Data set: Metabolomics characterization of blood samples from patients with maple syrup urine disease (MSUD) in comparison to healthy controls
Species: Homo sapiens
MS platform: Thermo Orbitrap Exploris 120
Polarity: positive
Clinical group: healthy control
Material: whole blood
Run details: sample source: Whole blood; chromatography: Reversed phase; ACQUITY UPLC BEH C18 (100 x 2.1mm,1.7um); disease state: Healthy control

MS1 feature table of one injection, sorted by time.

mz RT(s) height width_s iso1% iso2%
462.3063 106 2.1e5 4 - -
307.1515 106 2.0e5 3 - -
415.2690 106 1.9e5 4 - -
307.0832 106 1.9e5 2 - -
369.1901 106 1.7e5 4 - -
657.2037 106 8.8e5 3 41 -
434.2748 106 6.3e5 5 - -
438.3214 106 5.6e5 3 - -
410.2536 106 3.7e5 8 - -
412.2694 106 3.7e5 9 - -
318.1911 106 3.5e5 8 - -
237.1486 106 3.3e5 13 - -
181.1223 106 3.2e5 12 - -
346.2224 106 3.1e5 8 - -
183.0781 106 3.0e5 3 - -
344.2067 106 2.9e5 9 - -
651.1459 106 2.7e5 3 - -
251.1643 106 2.7e5 16 - -
190.0863 106 2.4e5 3 - -
300.1806 106 2.4e5 6 - -
930.3032 106 2.3e5 3 - -
430.2434 106 2.0e5 6 - -
416.2279 106 1.9e5 4 - -
244.1544 106 1.7e5 2 - -
272.1857 106 1.5e5 5 - -
266.1726 106 1.5e5 2 - -
348.2744 106 1.3e6 3 14 -
383.2428 106 1.1e6 9 26 -
244.1907 106 1.1e6 3 12 -
226.1802 106 1.1e6 4 - -
347.2216 106 8.5e5 12 28 -
230.2479 106 7.3e5 3 - -
551.2813 106 6.2e5 7 - -
442.3527 106 6.1e5 3 26 -
381.2270 106 5.9e5 10 - -
68.5760 106 5.8e5 3 - -
388.2694 106 5.5e5 8 - -
195.1380 106 5.0e5 11 - -
347.1600 106 3.8e5 4 - -
448.3059 106 3.7e5 6 - -
241.1435 106 3.4e5 8 - -
235.1329 106 3.2e5 7 - -
376.2329 106 3.1e5 8 - -
409.1985 106 2.9e5 6 - -
397.2584 106 2.9e5 6 - -
579.3129 106 2.8e5 8 - -
576.3293 106 2.7e5 6 - -
400.2329 106 2.6e5 9 - -
416.3006 106 2.4e5 11 - -
221.1173 106 2.4e5 15 - -
341.1958 106 2.4e5 8 - -
700.1389 106 2.3e5 2 - -
177.1274 106 2.2e5 8 - -
420.2591 106 2.2e5 9 - -
394.2286 106 2.1e5 5 - -
229.1437 106 2.0e5 7 - -
307.1904 106 1.9e5 8 - -
362.2536 106 1.8e5 3 - -
379.1725 106 1.7e5 5 - -
386.2173 106 1.6e5 5 - -
542.2531 106 1.5e5 2 - -
333.2060 106 1.3e6 9 22 -
391.2092 106 1.3e6 6 22 -
369.2271 106 9.1e5 8 25 -
311.2217 106 6.3e5 11 - -
253.1436 106 5.4e5 8 - -
267.1592 106 4.9e5 8 - -
344.2795 106 4.3e5 3 - -
399.2377 106 4.0e5 7 - -
432.2590 106 3.0e5 8 - -
330.1911 106 2.8e5 7 - -
83.0605 106 2.7e5 10 - -
225.1486 106 2.7e5 12 - -
430.2949 106 2.6e5 2 - -
314.1961 106 2.4e5 7 - -
558.2824 106 2.1e5 8 - -
99.0137 106 2.1e5 4 - -
348.2381 106 2.1e5 6 - -
464.3371 106 2.0e5 2 - -
588.3314 106 2.0e5 3 - -
522.2830 106 1.4e5 2 - -
365.2322 107 1.6e6 11 25 -
110.5218 107 4.6e5 1 - -
684.1644 107 4.0e5 3 - -
255.1591 107 3.8e5 13 - -
249.1486 107 2.9e5 8 - -
316.2119 107 2.7e5 7 - -
483.3427 107 2.5e5 2 - -
297.1698 107 2.5e5 8 - -
221.1536 107 2.3e5 12 - -
356.2069 107 2.0e5 6 - -
415.2884 107 1.9e5 4 - -
379.2110 107 1.9e5 9 - -
536.2992 107 1.8e5 5 - -
342.1912 107 1.6e5 2 - -
351.2165 107 1.6e6 9 - -
386.2538 107 1.2e6 6 23 -
401.2534 107 1.2e6 5 25 -
512.3348 107 6.0e5 4 - -
422.3115 107 4.0e5 3 - -
360.2381 107 3.0e5 9 - -
370.2951 107 2.3e5 3 - -
239.1643 107 2.3e5 12 - -
362.2175 107 2.2e5 8 - -
281.1749 107 2.1e5 11 - -
112.5197 107 2.1e5 5 - -
219.1379 107 1.9e5 15 - -
393.1884 107 1.8e5 4 - -
199.1329 107 1.8e5 5 - -
191.1066 107 1.7e5 6 - -
317.2111 107 7.5e5 15 - -
387.2741 107 6.1e5 6 - -
417.2244 107 3.9e5 6 - -
350.2541 107 3.6e5 4 - -
419.2402 107 3.0e5 8 - -
330.2275 107 2.9e5 9 - -
207.1380 107 2.8e5 12 - -
431.1830 107 2.2e5 8 - -
328.2118 107 2.2e5 7 - -
395.2053 107 1.8e5 8 - -
177.0870 107 1.7e5 4 - -
215.1642 107 1.6e5 2 - -
299.1854 107 2.6e5 7 - -
257.0574 107 2.4e5 4 - -
275.2005 107 2.2e5 12 - -
413.1933 107 2.2e5 7 - -
425.2520 107 2.1e5 9 - -
258.1700 107 2.0e5 3 - -
460.2905 107 1.9e5 14 - -
444.2593 107 1.9e5 5 - -
151.1118 107 1.7e5 14 - -
414.2850 108 6.6e5 8 - -
337.2373 108 5.8e5 8 - -
227.1642 108 3.4e5 8 - -
442.2799 108 3.0e5 9 - -
358.2224 108 2.9e5 8 - -
179.1430 108 2.9e5 13 - -
390.2486 108 1.6e5 14 - -
158.9861 108 1.6e5 5 - -
279.1595 108 1.5e5 4 - -
318.2274 108 1.5e5 2 - -
163.1118 108 1.4e5 2 - -
439.2094 108 1.5e6 5 - -
422.3265 108 5.3e5 3 - -
214.1802 108 4.6e5 4 - -
449.2507 108 3.3e5 8 - -
388.2330 108 2.6e5 8 - -
227.2006 108 2.0e5 4 - -
235.1692 108 1.9e5 14 - -
446.3114 108 1.1e6 6 26 -
300.2897 108 7.3e5 3 20 -
560.2984 108 3.9e5 8 - -
447.2351 108 3.5e5 6 - -
282.2791 108 2.8e5 4 - -
374.2537 108 2.2e5 10 - -
258.2792 108 2.0e5 3 - -
323.1853 108 2.0e5 5 - -
318.2144 108 1.9e5 14 - -
274.0839 108 1.8e5 3 - -
99.0138 108 3.9e5 2 - -
346.2588 108 3.7e5 9 - -
197.1536 108 3.3e5 6 - -
361.2370 108 3.0e5 9 - -
213.1485 108 2.8e5 9 - -
463.2093 108 2.3e5 7 - -
302.3054 108 1.9e5 4 - -
243.1591 108 1.8e5 4 - -
353.1956 108 1.6e5 4 - -
534.2830 109 1.1e6 7 - -
343.2955 109 8.0e5 4 21 -
407.1831 109 6.6e5 8 23 -
319.2268 109 4.9e5 14 - -
325.2010 109 2.8e5 11 - -
286.2013 109 2.4e5 7 - -
223.0965 109 2.0e5 4 - -
389.2321 109 1.5e5 2 - -
510.3190 109 1.4e5 5 - -
199.1693 109 1.4e5 3 - -
398.3265 109 1.4e6 3 23 -
476.2772 109 1.1e6 5 - -
246.1523 109 5.4e5 4 - -
440.2128 109 3.9e5 5 - -
384.2380 109 3.5e5 9 - -
389.1938 109 2.8e5 12 - -
363.2529 109 2.6e5 7 - -
288.2170 109 1.7e5 3 - -
477.2454 109 1.6e5 6 - -
433.1986 109 1.5e5 7 - -
332.2433 109 1.5e5 4 - -
445.2193 109 1.5e5 4 - -
386.3265 109 5.8e5 3 - -
537.3384 109 3.8e5 5 - -
478.3108 109 3.0e5 2 - -
281.2951 109 2.7e5 3 - -
414.2486 109 2.2e5 9 - -
367.1880 109 2.1e5 8 - -
460.2457 109 2.1e5 4 - -
449.3457 109 1.8e5 3 - -
355.2117 109 1.6e5 3 - -
377.1933 109 1.3e5 2 - -
461.2498 109 1.3e5 2 - -
535.2863 110 3.8e5 6 - -
253.1799 110 2.4e5 13 - -
435.2141 110 1.5e5 6 - -
546.2830 110 1.5e5 3 - -
99.5124 110 1.3e6 17 - -
421.2196 110 5.5e5 8 31 -
322.1860 110 3.5e5 4 - -
156.9907 110 3.3e5 15 - -
451.2667 110 2.8e5 6 - -
277.1282 110 2.5e5 2 - -
345.1444 110 2.0e5 5 - -
102.0341 110 1.6e5 5 - -
271.1905 110 1.3e5 4 - -
536.3351 110 1.4e6 5 - -
427.2668 110 1.3e6 7 20 -
332.3312 110 7.6e5 3 - -
405.2847 110 6.7e5 5 25 -
416.2643 110 6.3e5 9 26 -
450.3579 110 5.9e5 3 - -
299.1101 110 2.5e5 4 - -
211.1692 110 2.3e5 7 - -
261.1097 110 2.2e5 4 - -
374.2901 110 2.2e5 9 - -
302.1152 110 1.8e5 2 - -
438.2850 110 1.8e5 7 - -
440.2644 110 1.7e5 6 - -
342.2276 110 1.7e5 8 - -
450.3424 110 1.6e5 6 - -
315.0841 110 1.5e5 2 - -
277.1798 110 1.4e5 2 - -
298.3469 110 1.4e5 2 - -
500.2772 110 7.4e5 7 41 -
448.3422 110 7.2e5 3 - -
443.2404 110 4.9e5 6 - -
344.2431 110 4.3e5 9 - -
496.3399 110 4.3e5 17 - -
109.5219 110 4.3e5 10 - -
477.2806 110 3.2e5 5 - -
405.1673 110 2.9e5 7 - -
98.0137 110 2.3e5 13 - -
316.2482 110 2.2e5 5 - -
372.2381 110 2.2e5 11 - -
561.3055 110 2.0e5 11 - -
329.2322 110 1.7e5 7 - -
467.2408 110 1.6e5 6 - -
163.0754 110 1.5e5 3 - -
492.2722 111 5.6e5 5 40 -
526.3140 111 3.8e5 14 - -
516.2716 111 3.2e5 9 - -
548.2991 111 2.4e5 4 - -
518.3233 111 1.9e5 4 - -
583.2554 111 1.8e5 3 - -
183.1379 111 1.8e5 15 - -
370.2223 111 1.7e5 2 - -
542.2878 111 1.3e5 4 - -
194.0812 111 6.4e5 4 - -
444.2956 111 4.8e5 9 - -
330.3367 111 4.8e5 3 - -
562.3145 111 4.5e5 6 31 -
250.1777 111 3.1e5 4 - -
408.2587 111 1.8e5 5 - -
478.2572 111 1.8e5 5 - -
465.2247 111 1.7e5 8 - -
339.2165 111 1.4e5 6 - -
401.1570 111 1.4e5 2 - -
465.2458 111 1.3e5 2 - -
534.3191 111 8.5e5 5 34 -
229.1991 111 3.9e5 4 - -
412.3421 111 2.3e5 3 - -
126.9721 111 2.2e5 9 - -
112.5195 111 2.2e5 3 - -
526.2932 111 1.7e5 3 - -
355.2479 111 1.6e5 5 - -
178.9907 111 1.6e5 18 - -
119.0138 111 5.5e5 17 - -
453.3768 111 1.8e5 2 - -
155.9935 111 1.7e5 6 - -
273.2536 111 1.6e5 3 - -
269.2111 111 1.5e5 2 - -
309.3264 111 1.3e5 2 - -
279.0933 112 6.1e5 4 - -
113.0169 112 4.2e5 11 - -
131.9744 112 4.0e5 18 - -
550.2336 112 3.3e5 4 - -
77.9988 112 2.9e5 17 - -
398.2538 112 2.0e5 12 - -
294.2144 112 1.6e5 4 - -
423.1967 112 1.4e5 3 - -
297.2061 112 1.3e5 5 - -
476.3737 112 1.3e5 2 - -
284.3311 112 3.6e5 3 - -
440.2772 112 2.8e5 4 - -
356.2433 112 1.7e5 13 - -
314.2326 112 1.5e5 6 - -
419.2036 112 1.5e5 6 - -
538.3507 112 8.7e5 6 31 -
432.3108 112 7.5e5 4 31 -
99.0139 112 6.3e5 5 - -
304.2999 112 6.2e5 6 - -
195.9934 112 3.9e5 22 - -
430.3891 112 3.6e5 3 - -
213.6005 112 2.7e5 7 - -
560.3338 112 2.5e5 6 - -
223.1693 112 2.2e5 13 - -
329.2109 112 2.1e5 12 - -
463.2327 112 2.1e5 4 - -
424.2694 112 1.9e5 7 - -
91.5047 112 1.9e5 11 - -
284.2948 112 1.7e5 5 - -
488.2766 112 1.7e5 4 - -
547.3098 112 1.6e5 8 - -
496.3036 113 1.4e6 5 28 -
414.3579 113 1.1e6 3 27 -
478.2929 113 7.7e5 4 - -
367.2478 113 7.6e5 6 22 -
452.3736 113 5.2e5 3 - -
414.3000 113 3.3e5 4 - -
556.3149 113 3.2e5 7 - -
409.2573 113 2.6e5 9 - -
90.0084 113 2.6e5 6 - -
365.1725 113 2.2e5 6 - -
555.3069 113 1.8e5 9 - -
283.1904 113 1.8e5 13 - -
452.3005 113 1.7e5 9 - -
165.0910 113 1.4e5 6 - -
277.1799 113 1.4e5 3 - -
203.2006 113 1.3e5 2 - -
405.2247 113 1.6e6 5 23 -
421.1989 113 1.5e6 5 23 -
358.3680 113 7.5e5 3 25 52
454.3892 113 6.9e5 2 - -
569.3225 113 5.4e5 8 - -
378.2407 113 4.7e5 4 - -
518.2877 113 3.9e5 7 45 -
568.8165 113 2.8e5 9 - -
403.2883 113 2.4e5 5 - -
192.1383 113 2.4e5 4 - -
189.0870 113 1.9e5 11 - -
440.3738 113 1.7e5 2 - -
472.3269 113 1.7e5 7 - -
406.2585 113 1.6e5 3 - -
223.0637 113 1.5e5 4 - -
430.3163 113 9.4e5 6 - -
368.2432 113 9.3e5 8 19 -
424.2178 113 3.2e5 4 - -
362.2901 113 3.1e5 4 - -
431.2401 113 2.6e5 11 - -
240.6058 113 1.7e5 4 - -
376.3058 113 1.5e5 7 - -
266.6097 113 1.5e5 3 - -
440.3008 113 1.5e5 3 - -
119.0851 113 1.5e5 9 - -
225.1961 113 1.4e5 3 - -
225.1849 113 1.3e5 8 - -
167.9985 113 2.6e5 19 - -
112.5197 113 2.3e5 6 - -
479.2964 113 2.2e5 5 - -
397.2779 113 2.1e5 9 - -
385.1676 113 1.8e5 4 - -
151.0754 113 1.7e5 4 - -
445.1987 113 1.4e5 4 - -
400.2695 114 1.4e6 5 23 -
349.2373 114 1.4e6 6 23 -
402.2850 114 1.0e6 5 - -
375.2149 114 9.3e5 12 25 -
389.1725 114 7.4e5 4 27 -
369.2037 114 5.9e5 4 19 -
464.2416 114 3.5e5 3 - -
482.3242 114 3.3e5 7 - -
299.2005 114 2.7e5 15 - -
419.1831 114 2.2e5 5 - -
544.3033 114 2.1e5 8 - -
455.3925 114 2.0e5 2 - -
116.5243 114 1.5e5 17 - -
341.2111 114 1.3e5 7 - -
370.2588 114 1.2e6 5 25 -
423.2145 114 1.2e6 4 - -
391.1882 114 8.5e5 5 23 -
293.2111 114 7.3e5 10 - -
373.1985 114 5.4e5 5 - -
297.2424 114 4.1e5 10 - -
569.8245 114 3.8e5 8 43 -
457.2339 114 2.8e5 4 - -
420.2743 114 2.7e5 7 - -
400.3058 114 2.6e5 12 - -
358.2588 114 2.4e5 15 - -
251.1280 114 1.6e5 5 - -
342.2640 114 1.4e5 9 - -
453.1885 114 1.4e5 7 - -
524.3713 114 1.3e6 13 - -
269.1285 114 8.8e5 8 16 -
396.2744 114 8.5e5 8 - -
398.2900 114 6.9e5 8 29 -
494.2879 114 6.3e5 11 - -
546.3203 114 3.7e5 5 - -
408.2444 114 3.4e5 5 - -
397.1991 114 2.5e5 11 - -
360.2745 114 2.3e5 6 - -
431.3201 114 2.2e5 4 - -
